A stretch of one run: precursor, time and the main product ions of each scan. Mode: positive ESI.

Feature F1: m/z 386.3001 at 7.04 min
85.0107, 0.04
123.1080, 0.04
145.0644, 0.13
175.1834, 0.18
180.0558, 0.06
183.1196, 0.10
202.0523, 0.05
209.2527, 0.05
213.2049, 0.06
214.0276, 0.08
220.2260, 0.06
225.2266, 0.05
232.2680, 0.07
239.2154, 0.05
248.2559, 0.13
250.1387, 0.05
276.1771, 0.59
288.1965, 0.06
294.2918, 0.19
295.1847, 0.07
301.0768, 0.07
306.2901, 0.06
319.0803, 0.07
323.2241, 0.60
325.3623, 0.06
327.2453, 0.11
328.1881, 0.06
341.1573, 1.00
344.1686, 0.05
344.9897, 0.05
350.1938, 0.65
351.2626, 0.14
354.2626, 0.17
358.0643, 0.05
368.2642, 0.78
369.2936, 0.33

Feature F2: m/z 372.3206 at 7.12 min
259.1869, 0.05
260.1572, 0.07
309.2625, 0.14
326.2176, 0.02
327.1632, 0.24
334.2552, 0.08
336.3072, 0.02
354.2143, 0.09
355.2513, 0.08
356.0992, 1.00

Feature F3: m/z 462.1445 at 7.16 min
107.9417, 0.19
149.0351, 0.22
149.0443, 0.53
220.1946, 0.20
341.0177, 0.56
359.0277, 1.00
361.1983, 0.24
401.0200, 0.20
424.0995, 0.24
444.3542, 0.29
455.3703, 0.21

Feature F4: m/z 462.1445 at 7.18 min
97.0460, 0.02
201.1072, 0.03
221.1149, 0.02
289.2249, 0.04
291.0743, 0.03
301.1674, 0.03
311.0500, 0.02
316.1997, 0.02
319.2719, 0.02
324.8727, 0.03
330.3196, 0.02
332.3162, 0.04
334.0787, 0.03
341.2890, 0.04
364.3319, 0.03
371.1647, 0.03
374.2677, 0.05
381.2014, 0.04
385.3618, 0.04
388.1183, 0.02
399.1877, 0.19
402.2542, 0.05
404.2990, 0.03
412.2839, 0.02
417.2540, 0.14
426.3793, 0.06
427.1705, 0.05
429.3827, 0.03
430.4056, 0.10
444.3879, 0.35
445.2313, 1.00
446.1207, 0.02
453.6505, 0.10

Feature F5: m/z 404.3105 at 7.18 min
139.1111, 0.12
140.0252, 0.06
148.1329, 0.05
151.1094, 0.05
168.1012, 0.22
170.0956, 0.09
178.0043, 0.05
182.1508, 0.06
185.1280, 0.16
199.1792, 0.06
206.0717, 0.21
232.0962, 0.05
238.2201, 0.06
260.0462, 0.05
277.2153, 0.27
284.9633, 0.05
294.2410, 0.11
321.1715, 1.00
367.0999, 0.05
370.1880, 0.10
372.1813, 0.25
387.2167, 0.49

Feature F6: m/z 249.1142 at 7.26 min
121.0559, 0.10
122.9556, 0.03
125.1143, 0.05
126.0161, 0.03
130.0141, 0.03
132.0344, 0.03
135.0413, 0.06
137.0260, 0.04
141.0968, 0.09
147.9345, 0.03
151.1108, 0.15
152.0099, 0.05
153.1534, 0.02
159.1358, 0.06
161.1879, 0.05
165.1945, 0.09
166.0504, 0.09
173.0967, 0.03
175.1261, 0.09
177.9535, 0.08
181.0114, 0.02
184.0522, 0.06
189.2275, 0.12
190.8645, 0.03
193.0541, 0.10
203.1717, 0.22
206.0455, 0.15
207.1230, 0.07
208.0860, 0.04
213.1658, 0.47
217.1662, 0.03
220.0466, 0.20
221.1998, 0.16
228.8761, 0.03
231.1237, 1.00
232.2715, 0.15

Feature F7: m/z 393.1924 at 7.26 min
143.0691, 0.01
154.1221, 0.01
155.0096, 0.01
163.1110, 0.01
170.0966, 0.01
171.1486, 0.04
177.0457, 0.01
185.1261, 0.01
205.0411, 0.01
208.0690, 0.01
215.1272, 0.03
216.1303, 0.05
222.0671, 0.03
240.0779, 0.04
275.1996, 0.01
291.1978, 0.01
293.2079, 0.01
309.1530, 0.04
310.1563, 0.03
335.2360, 0.01
337.0225, 0.09
357.1739, 0.01
375.1806, 0.17
376.1695, 0.03
393.1928, 1.00

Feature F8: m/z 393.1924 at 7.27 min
171.1149, 0.04
216.0611, 0.03
222.0272, 0.05
240.0461, 0.37
292.0994, 0.05
293.2542, 0.02
309.1691, 0.04
310.1827, 0.05
333.0569, 0.02
335.1374, 0.03
336.9530, 0.11
340.1571, 0.04
357.1570, 0.08
358.2000, 0.05
375.1158, 1.00
376.1020, 0.31

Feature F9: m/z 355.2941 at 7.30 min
176.1700, 0.04
223.1348, 0.02
255.1197, 0.07
257.2391, 0.05
266.9328, 1.00
268.0030, 0.12
275.0418, 0.03
284.9597, 0.05
292.1455, 0.05
299.1487, 0.04
310.2414, 0.08
325.1053, 0.02
337.1723, 0.12
339.2012, 0.04
340.1250, 0.02

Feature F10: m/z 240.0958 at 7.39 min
181.1761, 0.04
208.0497, 0.03
209.0062, 0.30
221.0548, 0.13
222.0746, 1.00
223.1817, 0.03

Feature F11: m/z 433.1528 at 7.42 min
98.9840, 0.30
147.1163, 0.05
163.0148, 0.01
189.1633, 0.01
208.9524, 0.07
210.9494, 0.09
212.9466, 0.01
215.1422, 0.02
223.0512, 0.02
244.9967, 0.10
279.1134, 0.02
320.9185, 0.02
321.0278, 0.05
322.9153, 0.01
377.0899, 0.09
415.2142, 0.01
433.1523, 1.00

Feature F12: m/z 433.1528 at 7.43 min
208.9395, 0.05
210.8462, 0.08
215.1504, 0.05
223.0777, 0.07
244.9883, 0.06
279.0668, 0.16
318.8841, 0.11
320.8885, 1.00
321.8145, 0.03
322.8687, 0.62
335.2762, 0.04
377.0561, 0.53
397.0346, 0.03
415.2473, 0.17
416.3477, 0.02
433.1546, 0.25

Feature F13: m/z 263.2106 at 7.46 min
109.1092, 0.09
111.1232, 0.02
123.0952, 0.03
124.1641, 0.04
133.1500, 0.02
135.0213, 0.06
143.0261, 0.04
145.1046, 0.03
147.0432, 0.06
149.0390, 0.09
161.0949, 0.06
163.1308, 0.08
167.1046, 0.04
170.0981, 0.10
171.0813, 0.04
175.0529, 0.04
179.0428, 0.07
180.0941, 0.30
189.0634, 0.04
191.0572, 0.08
193.1150, 0.06
201.2167, 0.06
203.0924, 0.14
203.9871, 0.08
205.0535, 0.07
205.9875, 0.53
207.1153, 0.14
217.1837, 0.14
221.1564, 0.09
221.9982, 0.02
227.2075, 0.21
235.1382, 0.04
245.1512, 1.00
246.0284, 0.98
246.8995, 0.03

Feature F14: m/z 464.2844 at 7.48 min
112.9719, 0.05
171.0951, 0.08
193.1243, 0.02
208.9528, 0.03
221.0705, 0.04
248.1756, 0.02
273.3192, 0.02
278.2970, 0.06
313.8849, 0.03
320.9614, 0.03
333.6609, 0.03
342.1903, 0.03
345.9901, 0.05
350.2878, 0.09
352.4370, 0.04
365.3317, 0.02
366.3622, 0.05
376.1203, 0.02
378.9761, 0.09
383.1987, 0.06
391.3324, 0.06
401.2398, 0.15
404.0842, 0.06
406.0578, 0.08
406.9410, 0.03
410.1985, 0.04
414.0890, 0.04
419.3411, 0.30
420.1649, 0.04
428.2257, 0.12
432.3569, 0.15
433.8883, 0.04
446.1746, 0.91
447.1900, 1.00
448.3168, 0.04
455.3853, 0.03

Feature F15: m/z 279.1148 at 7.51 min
81.0632, 0.03
95.1055, 0.04
135.0705, 0.05
137.0342, 0.06
140.1235, 0.02
141.1453, 0.05
142.0944, 0.04
143.0478, 0.03
147.1798, 0.03
148.0009, 0.03
148.9335, 0.09
150.0862, 0.03
151.0732, 0.08
153.1287, 0.02
163.0908, 0.06
165.1382, 0.05
167.1616, 0.05
173.1902, 0.03
176.1554, 0.03
177.1733, 0.05
195.0353, 0.06
198.1126, 0.02
201.1593, 0.03
203.1020, 0.06
203.7655, 0.03
205.0167, 0.50
208.1120, 0.06
219.2010, 0.08
220.9060, 0.08
222.8795, 0.07
233.2817, 0.09
242.1858, 0.06
243.1681, 0.19
244.0802, 0.14
261.2017, 1.00
262.1944, 0.55

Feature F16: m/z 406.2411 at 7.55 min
95.0966, 0.02
99.1335, 0.02
113.1417, 0.02
173.0514, 0.03
184.1914, 0.02
187.1223, 0.06
199.1883, 0.03
200.2014, 0.03
201.1887, 0.04
219.2039, 0.03
263.1533, 0.02
276.0863, 0.25
290.1315, 0.03
315.9363, 0.03
322.2646, 0.05
323.1938, 0.31
328.1995, 0.06
343.2087, 1.00
344.0143, 0.02
346.1729, 0.03
348.1307, 0.03
352.2487, 0.05
360.2805, 0.03
361.2079, 0.80
368.2479, 0.02
370.2310, 0.12
374.3053, 0.05
388.2013, 0.62
389.2845, 0.79
389.9374, 0.03

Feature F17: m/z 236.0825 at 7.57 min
95.0986, 0.04
135.9942, 0.05
142.1245, 0.08
151.9812, 0.03
172.0371, 0.08
175.2015, 0.17
178.2077, 0.09
179.0836, 0.47
207.2256, 0.03
217.2013, 0.08
218.1213, 1.00
219.2670, 0.11

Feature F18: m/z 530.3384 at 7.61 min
199.1392, 0.06
220.9831, 1.00
221.9870, 0.08
241.0870, 0.04
259.0954, 0.04
275.2087, 0.04
276.1601, 0.04
277.2209, 0.05
292.3095, 0.05
294.2168, 0.10
310.2061, 0.04
342.2614, 0.05
359.2355, 0.06
373.1254, 0.13
395.2449, 0.04
400.3023, 0.04
407.2101, 0.04
413.2935, 0.06
417.1766, 0.06
435.3300, 0.15
444.9991, 0.07
449.2816, 0.07
453.2564, 0.14
467.2389, 0.24
472.3802, 0.07
477.1627, 0.05
485.2060, 0.40
494.2890, 0.08
495.2723, 0.06
496.3221, 0.06
498.3683, 0.14
512.2460, 0.39
513.3534, 0.67
518.6927, 0.05
520.3940, 0.04
521.5507, 0.12

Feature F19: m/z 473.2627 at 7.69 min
119.0855, 0.17
133.8641, 0.13
147.9764, 0.14
164.9194, 0.13
196.1261, 0.14
204.8315, 0.11
221.1116, 0.16
222.1123, 0.20
233.0817, 0.25
235.0809, 0.22
360.1450, 0.21
361.1521, 0.76
412.8844, 0.12
455.2450, 0.25
473.2687, 1.00

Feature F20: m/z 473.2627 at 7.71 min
142.1241, 0.04
206.0124, 0.04
229.2030, 0.05
233.0900, 0.06
283.1631, 0.04
298.8372, 0.05
333.1812, 0.05
336.3246, 0.04
339.3411, 0.04
353.1615, 0.04
354.9249, 0.06
362.3367, 0.09
367.3263, 0.05
373.2551, 0.06
375.3343, 0.04
383.2934, 0.05
389.0329, 0.05
397.2864, 0.04
399.1982, 0.07
401.3091, 0.08
409.1556, 0.05
410.3574, 0.11
413.0419, 0.15
414.2316, 0.05
415.2302, 0.31
417.3078, 0.21
427.2430, 0.09
428.2927, 0.31
431.3577, 0.05
437.2874, 0.06
438.5129, 0.10
441.3081, 0.13
454.3509, 0.06
455.2552, 1.00
456.2838, 0.26
464.3612, 0.06

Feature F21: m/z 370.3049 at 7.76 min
100.1132, 0.03
118.1402, 0.04
128.9542, 0.04
164.0864, 0.03
195.0365, 0.06
210.0912, 0.03
220.1295, 0.07
235.2661, 0.04
242.8100, 0.04
328.0812, 0.10
334.2344, 1.00
334.8572, 0.03

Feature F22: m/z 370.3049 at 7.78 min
197.1041, 0.02
221.0816, 0.02
227.2131, 0.02
234.1269, 0.04
240.9915, 0.05
284.8495, 0.04
289.1457, 0.04
292.0951, 0.02
297.1741, 0.02
307.1726, 0.13
309.8467, 0.03
312.1964, 0.12
316.2280, 0.03
324.2050, 0.03
325.1539, 0.54
327.3333, 0.03
328.0760, 0.04
332.3613, 0.05
334.2929, 1.00
335.2616, 0.06
338.2446, 0.04
342.2993, 0.03
352.2248, 0.29
353.2934, 0.21

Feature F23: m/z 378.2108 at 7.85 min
101.1346, 0.07
109.0215, 0.04
111.1135, 0.04
144.1074, 0.06
165.1951, 0.04
207.1334, 0.10
209.0760, 0.08
223.0529, 0.17
224.1435, 0.11
226.9829, 0.04
234.1437, 0.08
235.9532, 0.10
237.2622, 0.04
246.2002, 0.07
249.0909, 0.32
250.0102, 0.14
251.0791, 0.32
256.1314, 0.04
259.1760, 0.10
261.2094, 0.05
262.0697, 0.04
264.1630, 0.18
266.1194, 0.09
272.1363, 0.08
288.8686, 0.11
295.1689, 0.23
296.2440, 0.04
306.1170, 0.04
320.0016, 0.12
333.2811, 0.42
336.2893, 0.12
338.4148, 0.06
343.0039, 0.07
346.3276, 0.20
360.2600, 1.00
361.2274, 0.51

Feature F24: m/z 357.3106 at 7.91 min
115.0239, 0.06
133.1175, 0.04
172.1282, 0.42
194.1487, 0.04
196.1783, 0.16
200.0247, 0.05
202.8173, 0.04
209.0771, 0.06
212.1234, 0.11
214.1540, 0.06
218.2093, 0.03
221.0791, 0.03
225.2487, 0.03
227.0520, 0.03
239.1511, 0.03
243.2220, 0.05
245.0956, 0.10
259.2076, 0.05
267.0429, 0.06
267.9698, 0.11
269.0542, 0.23
274.1413, 0.08
275.1532, 0.03
276.1695, 0.09
281.2302, 0.03
283.1381, 0.04
285.2325, 0.04
292.1997, 0.03
294.2216, 0.46
295.3406, 0.06
301.2238, 0.07
304.1221, 0.04
312.3026, 1.00
339.2791, 0.53
340.1905, 0.25
341.0692, 0.05

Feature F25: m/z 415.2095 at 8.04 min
91.0710, 0.02
119.0489, 1.00
126.9883, 0.06
132.9828, 0.06
151.0154, 0.03
243.0865, 0.04
247.0961, 0.03
259.1032, 0.02
277.0219, 0.06
279.0948, 0.03
295.0745, 0.25
297.1231, 0.08
299.1689, 0.08
315.1545, 0.08
343.2184, 0.04
397.2090, 0.13

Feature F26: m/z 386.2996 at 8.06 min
96.0786, 0.06
164.0259, 0.08
181.0236, 0.10
185.0407, 0.02
222.0583, 0.06
242.2419, 0.18
242.9247, 0.07
248.9632, 0.12
256.1306, 0.09
258.0066, 0.03
274.1840, 0.05
276.1868, 0.05
288.1454, 0.16
301.2143, 0.06
305.2629, 0.04
309.2014, 0.05
310.7859, 0.09
312.3212, 0.10
317.2330, 0.05
322.2652, 0.35
323.2437, 0.48
326.2951, 0.36
328.1982, 0.14
340.1293, 0.19
341.2034, 0.38
342.1955, 0.05
344.3428, 0.29
350.2916, 0.12
351.2012, 0.09
357.3046, 0.12
358.2332, 0.07
359.8754, 0.16
368.3909, 1.00

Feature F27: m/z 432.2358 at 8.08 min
96.8599, 0.03
98.9839, 1.00
147.1161, 0.16
208.9524, 0.13
210.9495, 0.22
216.1228, 0.09
218.1238, 0.06
223.0518, 0.06
244.9967, 0.39
247.0984, 0.03
255.7405, 0.03
279.1127, 0.09
320.9197, 0.04
321.0291, 0.13
331.1290, 0.58
377.0891, 0.38
387.1919, 0.49
432.2414, 0.27

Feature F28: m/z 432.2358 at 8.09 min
159.0890, 0.04
208.9342, 0.02
210.9304, 0.03
215.1638, 0.08
216.1497, 0.05
217.0578, 0.04
218.1360, 0.03
223.0355, 0.13
226.9800, 0.03
245.0089, 0.15
261.2162, 0.02
279.1201, 0.26
318.8805, 0.05
319.9805, 0.04
320.9825, 0.50
321.9099, 0.18
322.9976, 0.10
331.1732, 0.02
332.1788, 0.04
343.1115, 0.03
344.1149, 0.06
347.1432, 0.06
377.0625, 1.00
387.1398, 0.46
414.1903, 0.15
415.2768, 0.11

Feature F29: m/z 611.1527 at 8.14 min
354.9750, 0.13
356.0704, 0.24
461.2359, 0.02
499.0691, 0.03
555.1152, 1.00

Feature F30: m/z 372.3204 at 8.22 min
110.8960, 0.07
111.0437, 0.13
117.0553, 0.06
128.9527, 0.10
129.0540, 0.15
194.1150, 0.08
208.1314, 0.10
220.1300, 0.09
266.9942, 0.07
267.9976, 0.12
285.0087, 0.42
286.0088, 1.00
334.2340, 0.99
336.2485, 0.17
346.1437, 0.06
356.0692, 0.42

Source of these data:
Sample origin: Mus musculus
Instrument: LTQ Orbitrap Velos
Preparation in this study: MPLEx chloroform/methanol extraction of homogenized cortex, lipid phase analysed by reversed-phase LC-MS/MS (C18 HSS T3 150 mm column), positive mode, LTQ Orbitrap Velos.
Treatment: mock (PBS)
Time: 2 days
Extract: MPLEx chloroform/methanol, lipid phase
Strain: C57BL/6J
Method: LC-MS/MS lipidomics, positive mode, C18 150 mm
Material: brain cortex
Data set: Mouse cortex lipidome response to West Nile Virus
